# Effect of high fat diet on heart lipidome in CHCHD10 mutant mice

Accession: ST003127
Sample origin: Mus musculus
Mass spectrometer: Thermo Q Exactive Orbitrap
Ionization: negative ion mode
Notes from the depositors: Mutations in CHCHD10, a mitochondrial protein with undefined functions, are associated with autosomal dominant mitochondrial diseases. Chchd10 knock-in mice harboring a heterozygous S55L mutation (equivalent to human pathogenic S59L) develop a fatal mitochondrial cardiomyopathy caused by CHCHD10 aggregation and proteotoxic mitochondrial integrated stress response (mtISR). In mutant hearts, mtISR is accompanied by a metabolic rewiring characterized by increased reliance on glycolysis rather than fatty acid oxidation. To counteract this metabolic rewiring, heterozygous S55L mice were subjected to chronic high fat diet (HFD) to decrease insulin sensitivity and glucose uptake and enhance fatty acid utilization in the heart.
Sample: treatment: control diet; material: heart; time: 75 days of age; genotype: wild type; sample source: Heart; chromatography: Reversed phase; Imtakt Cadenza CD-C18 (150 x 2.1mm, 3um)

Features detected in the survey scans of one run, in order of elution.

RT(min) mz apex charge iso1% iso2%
13.35 869.5290 7.6e4 1 50 18
13.35 920.4692 5.3e4 1 58 -
13.35 793.5041 4.5e4 1 40 -
13.37 852.4819 1.6e5 1 56 -
13.37 869.4721 6.9e4 1 49 -
13.42 782.5364 6.2e4 1 44 -
13.42 874.5620 5.5e4 1 52 20
13.42 845.5364 5.1e4 1 61 14
13.44 856.5153 1.0e5 - - -
13.50 746.5078 6.4e4 1 31 -
13.52 890.5185 1.8e5 1 47 -
13.52 812.5045 4.4e4 1 50 55
13.54 839.5207 1.1e5 - - -
13.54 958.5064 5.8e4 1 53 -
13.54 907.5026 4.6e4 - - -
13.62 795.5196 2.9e5 1 47 18
13.64 1474.8291 8.5e4 1 82 40
13.64 652.4569 8.5e4 1 38 -
13.64 1051.5253 4.7e4 - - -
13.64 1000.5348 4.4e4 1 58 -
13.66 915.5518 2.2e5 - - -
13.66 1034.5366 1.3e5 1 48 16
13.66 909.5209 5.0e4 1 59 -
13.68 966.5489 3.4e5 1 65 21
13.68 892.5334 2.2e5 1 54 16
13.68 841.5366 1.3e5 1 48 14
13.68 983.5383 9.8e4 - - -
13.68 888.5333 8.6e4 1 59 -
13.68 960.5202 7.8e4 1 50 -
13.68 1028.5151 6.6e4 1 58 -
13.68 956.5198 5.1e4 1 65 -
13.68 814.5189 4.4e4 1 64 -
13.70 904.5121 6.1e4 1 57 -
13.70 968.5057 5.6e4 - - -
13.72 969.5347 6.8e4 1 61 -
13.74 978.5041 5.6e4 1 56 32
13.74 1052.5117 4.9e4 1 64 -
13.76 916.5326 4.5e5 1 60 21
13.76 949.5070 3.3e5 - - -
13.76 984.5205 1.5e5 1 49 36
